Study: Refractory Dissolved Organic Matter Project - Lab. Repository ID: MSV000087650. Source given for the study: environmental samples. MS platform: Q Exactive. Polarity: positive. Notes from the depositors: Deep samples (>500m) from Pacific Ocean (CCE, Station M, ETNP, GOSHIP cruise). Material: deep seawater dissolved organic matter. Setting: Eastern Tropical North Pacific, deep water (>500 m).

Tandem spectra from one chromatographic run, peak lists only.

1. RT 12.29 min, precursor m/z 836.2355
357.0666 <100>
301.0584 <96>
239.0939 <88>
299.0603 <83>
167.0548 <71>
361.0253 <59>
300.0606 <53>
241.0912 <52>
355.0688 <50>
356.0689 <47>

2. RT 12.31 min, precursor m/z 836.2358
357.0674 <100>
301.0579 <92>
299.0607 <76>
239.0945 <70>
356.0695 <62>
300.0610 <59>
241.0906 <59>
167.0546 <54>
355.0686 <53>
361.0251 <51>

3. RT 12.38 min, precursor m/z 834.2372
299.0607 <100>
239.0941 <84>
355.0688 <81>
357.0669 <61>
167.0548 <51>
301.0581 <44>
359.0273 <40>
356.0694 <39>
300.0610 <35>
361.0249 <30>

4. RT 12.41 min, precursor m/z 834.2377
299.0606 <100>
239.0941 <87>
355.0685 <81>
167.0546 <67>
357.0667 <52>
301.0582 <42>
359.0273 <41>
356.0688 <39>
300.0608 <37>
361.0251 <31>

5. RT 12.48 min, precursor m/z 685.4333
685.4324 <100>
670.4053 <1>

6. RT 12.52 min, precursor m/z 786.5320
786.5342 <100>
608.3777 <9>
229.2437 <6>
556.3105 <6>
766.4067 <6>
186.1410 <6>
122.8501 <6>
679.9406 <6>
697.7021 <6>
142.8345 <6>

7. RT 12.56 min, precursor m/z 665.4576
497.2693 <100>
496.2664 <76>
553.3318 <44>
552.3290 <19>
440.2044 <17>
441.2071 <13>
495.2624 <13>
227.1988 <9>
228.2023 <7>
609.3956 <6>

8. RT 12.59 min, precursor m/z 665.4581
497.2700 <100>
496.2670 <74>
553.3315 <35>
440.2047 <23>
441.2076 <23>
495.2652 <12>
552.3298 <11>
439.2008 <7>
227.1994 <5>
609.4041 <4>

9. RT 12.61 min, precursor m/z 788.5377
124.0863 <100>
496.2687 <30>
497.2697 <25>
553.3301 <24>
125.0900 <23>
552.3261 <22>
495.2684 <13>
548.4970 <7>
607.4221 <6>
125.0825 <6>

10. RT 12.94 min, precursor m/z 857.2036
857.2018 <100>
443.0514 <2>
580.3484 <2>
853.7917 <2>
289.1400 <2>
60.9046 <2>
725.2438 <2>
682.2247 <2>
308.7107 <2>
190.9688 <2>

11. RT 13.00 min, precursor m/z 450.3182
450.3183 <100>
360.3228 <99>
358.3071 <21>
404.3136 <9>
50.0354 <4>
376.3178 <3>

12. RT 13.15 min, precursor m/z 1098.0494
560.5172 <100>
559.5156 <43>
561.5236 <42>
456.6564 <8>
661.7397 <7>
466.9004 <7>
1044.1823 <7>
920.1211 <7>
192.8304 <7>
149.9872 <7>

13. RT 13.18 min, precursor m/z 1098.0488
560.5170 <100>
561.5200 <53>
559.5138 <41>
432.2894 <7>
193.0583 <7>
505.9608 <7>
688.9164 <7>
133.1297 <7>
202.9534 <7>
241.0801 <6>

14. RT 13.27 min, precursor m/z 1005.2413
1005.2371 <100>
77.9778 <3>
132.8806 <3>
68.9994 <3>
872.7467 <3>
994.8649 <3>
658.7062 <3>
600.8371 <3>
269.2685 <3>
84.0745 <3>

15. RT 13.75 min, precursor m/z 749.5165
547.3942 <100>
749.5134 <80>
465.2441 <74>
225.1087 <49>
525.4111 <14>
203.1272 <11>
443.2662 <5>
125.0961 <5>
550.5620 <3>
279.8626 <2>

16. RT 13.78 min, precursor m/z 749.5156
547.3947 <100>
749.5139 <83>
465.2451 <71>
225.1089 <43>
525.4206 <15>
203.1270 <9>
595.0551 <6>
537.7707 <6>
242.0806 <6>
446.4153 <6>

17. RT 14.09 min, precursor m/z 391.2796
149.0226 <100>
167.0331 <12>
313.1434 <8>
271.1330 <7>
355.1602 <5>
219.0431 <5>
345.1708 <5>
169.0514 <5>
225.2343 <5>
316.9165 <5>

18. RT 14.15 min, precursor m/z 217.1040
217.1036 <100>
175.1102 <2>
199.1107 <2>
157.0989 <1>
208.8008 <1>
125.8752 <1>
95.0014 <1>
189.1268 <1>
171.1149 <1>
190.1963 <1>

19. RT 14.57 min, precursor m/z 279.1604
149.0226 <100>
219.1009 <43>
279.1620 <36>
191.1059 <31>
233.1164 <26>
255.8776 <24>
83.9412 <19>
98.0238 <19>
90.0306 <18>
142.8262 <18>

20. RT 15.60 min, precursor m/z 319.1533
319.1553 <100>
273.1455 <23>
301.1449 <17>
259.0975 <15>
213.1268 <12>
301.1086 <12>
217.1218 <11>
245.1545 <10>
231.1016 <10>
255.1387 <10>

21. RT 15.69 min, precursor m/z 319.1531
319.1561 <100>
301.1434 <34>
273.1494 <24>
273.1130 <17>
259.0964 <15>
259.1338 <14>
213.1280 <14>
231.1024 <13>
245.1176 <13>
227.1066 <13>

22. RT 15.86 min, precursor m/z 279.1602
149.0228 <100>
261.1117 <69>
219.0995 <66>
233.1155 <63>
279.1609 <62>
191.1057 <54>
205.0847 <54>
167.0326 <46>
219.0643 <41>
215.1066 <41>
